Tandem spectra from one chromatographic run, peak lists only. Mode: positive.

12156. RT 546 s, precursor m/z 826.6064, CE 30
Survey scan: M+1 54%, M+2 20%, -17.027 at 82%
mz I
768.5598 45
184.0732 1000

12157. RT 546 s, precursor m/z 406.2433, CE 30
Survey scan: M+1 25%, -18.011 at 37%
mz I
219.9256 797
140.8541 788
88.1118 896
87.0111 794
83.8690 874
59.0596 1000

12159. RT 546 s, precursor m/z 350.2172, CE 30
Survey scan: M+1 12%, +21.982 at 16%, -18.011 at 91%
mz I
283.5219 984
253.5343 799
115.1796 816
102.6812 882
102.4288 945
89.0599 990
73.1416 828
70.3041 1000
65.5344 980
60.5102 887
56.3871 863

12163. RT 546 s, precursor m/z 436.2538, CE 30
mz I
149.0229 1000
100.4018 187
92.6896 194
75.7255 200
73.7635 209
71.9664 177
71.0853 213

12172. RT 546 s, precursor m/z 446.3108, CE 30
mz I
299.5017 311
207.7490 377
124.4470 360
102.3683 314
91.7096 308
88.1120 1000
86.0857 320
67.0435 329
58.1472 312
56.3022 328

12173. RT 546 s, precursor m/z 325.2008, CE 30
mz I
185.6340 783
134.3134 779
123.0811 1000
88.7914 727
78.4249 804

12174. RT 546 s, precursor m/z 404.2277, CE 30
mz I
323.7593 456
311.0311 445
273.7466 441
109.9055 451
88.1120 1000
70.0250 434
65.0577 437
54.9203 370

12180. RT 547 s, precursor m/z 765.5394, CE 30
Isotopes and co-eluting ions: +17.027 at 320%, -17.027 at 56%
mz I
665.2511 270
597.4925 313
549.4927 378
486.6700 314
215.1839 267
184.0739 1000
146.9816 400

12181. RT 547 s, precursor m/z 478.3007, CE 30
mz I
421.8484 187
412.9488 184
88.1118 1000
59.0603 208

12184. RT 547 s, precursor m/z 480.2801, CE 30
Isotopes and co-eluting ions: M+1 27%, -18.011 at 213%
mz I
322.1690 1000
134.6593 749
112.6692 743
110.4189 854
88.1122 930
81.3895 790
57.4171 882
57.1753 804

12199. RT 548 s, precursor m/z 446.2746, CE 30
mz I
147.4663 282
128.1797 274
102.1278 292
88.1120 1000
84.7855 277
64.3989 361
62.9604 278
54.4496 253
51.2528 310

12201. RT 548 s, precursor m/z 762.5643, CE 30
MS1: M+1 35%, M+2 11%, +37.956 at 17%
mz I
587.5380 826
337.2735 615
295.2239 503
197.1153 535
184.0738 1000

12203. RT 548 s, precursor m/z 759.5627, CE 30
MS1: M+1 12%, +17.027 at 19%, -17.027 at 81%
mz I
187.0812 26
186.0777 216
185.0764 359
184.0731 1000
124.9997 21
86.0963 26

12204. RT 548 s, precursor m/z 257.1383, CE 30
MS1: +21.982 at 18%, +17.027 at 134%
mz I
146.9145 1000

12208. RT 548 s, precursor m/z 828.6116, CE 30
mz I
770.4882 25
769.4785 264
646.4872 139
645.4855 1000
623.4998 118
463.2245 23
185.0767 56
184.0731 373
146.9817 762
121.1020 26
107.0861 23
90.0006 23

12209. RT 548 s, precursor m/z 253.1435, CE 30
mz I
234.5522 993
171.6452 868
98.2511 854
67.5137 886
55.9684 960
50.1989 1000

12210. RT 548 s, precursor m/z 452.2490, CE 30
mz I
236.4920 648
204.3977 758
89.0597 1000
56.5009 688

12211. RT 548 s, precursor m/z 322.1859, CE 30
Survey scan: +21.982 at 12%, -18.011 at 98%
mz I
217.1546 899
129.9807 848
107.1263 1000
70.9434 872

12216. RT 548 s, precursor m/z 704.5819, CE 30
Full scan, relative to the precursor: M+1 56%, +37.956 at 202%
mz I
580.9731 56
356.2674 71
355.2630 1000
337.2505 88
236.8573 55
220.1731 57
184.0736 368

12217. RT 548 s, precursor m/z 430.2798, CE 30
mz I
131.7297 543
88.1120 1000
75.6963 561
68.6041 552
66.4454 601
50.8978 639

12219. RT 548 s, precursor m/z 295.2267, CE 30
mz I
290.1454 805
255.4461 883
213.4926 1000
124.6168 765
67.8813 949
52.5110 812

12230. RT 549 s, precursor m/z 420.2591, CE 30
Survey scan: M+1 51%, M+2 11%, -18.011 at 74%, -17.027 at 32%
mz I
405.0311 1000
195.3531 870
56.5309 930

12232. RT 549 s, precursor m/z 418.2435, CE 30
mz I
109.9100 812
103.1513 1000
92.7338 912
60.5934 813
55.7699 859
55.6956 910

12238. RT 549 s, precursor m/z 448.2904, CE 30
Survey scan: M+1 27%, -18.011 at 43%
mz I
346.8064 376
302.6126 304
101.0597 390
88.1120 1000

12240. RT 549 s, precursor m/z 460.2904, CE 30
mz I
383.3174 902
186.8275 460
159.0657 1000
148.1132 481
79.9338 535

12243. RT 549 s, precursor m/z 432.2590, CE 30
mz I
346.5268 335
242.6455 387
145.8312 345
89.4884 330
88.1120 1000
54.9370 311

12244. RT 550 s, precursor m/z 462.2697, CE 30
mz I
101.1315 903
67.9897 911
67.9468 925
59.0606 1000

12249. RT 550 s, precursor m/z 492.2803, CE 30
mz I
397.4922 778
203.1772 780
116.9944 969
102.1275 1000
89.5210 736
69.5803 684
65.4984 728

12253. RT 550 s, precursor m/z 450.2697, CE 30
mz I
366.6729 608
147.1173 655
97.0644 805
88.1121 1000
71.1002 548

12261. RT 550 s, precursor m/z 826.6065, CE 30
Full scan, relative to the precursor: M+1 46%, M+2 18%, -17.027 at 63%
mz I
821.3329 43
769.4708 182
645.4855 564
626.7285 42
623.5064 73
417.9019 44
344.3593 40
261.7141 42
197.8309 38
185.0771 126
184.0732 1000
167.0194 52
146.9816 427

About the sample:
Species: Caenorhabditis elegans
Mass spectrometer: Thermo Orbitrap ID-X Tribrid
Sample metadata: method: positive mode lipidomics, C18; genotype: osm-8(dr170) ptr-23(dr180) double mutant; medium: NGM plates with OP50, 51 mM NaCl; material: whole worms (day 1 adults); time: day 1 adult; sample source: C.Elegans tissue
Study: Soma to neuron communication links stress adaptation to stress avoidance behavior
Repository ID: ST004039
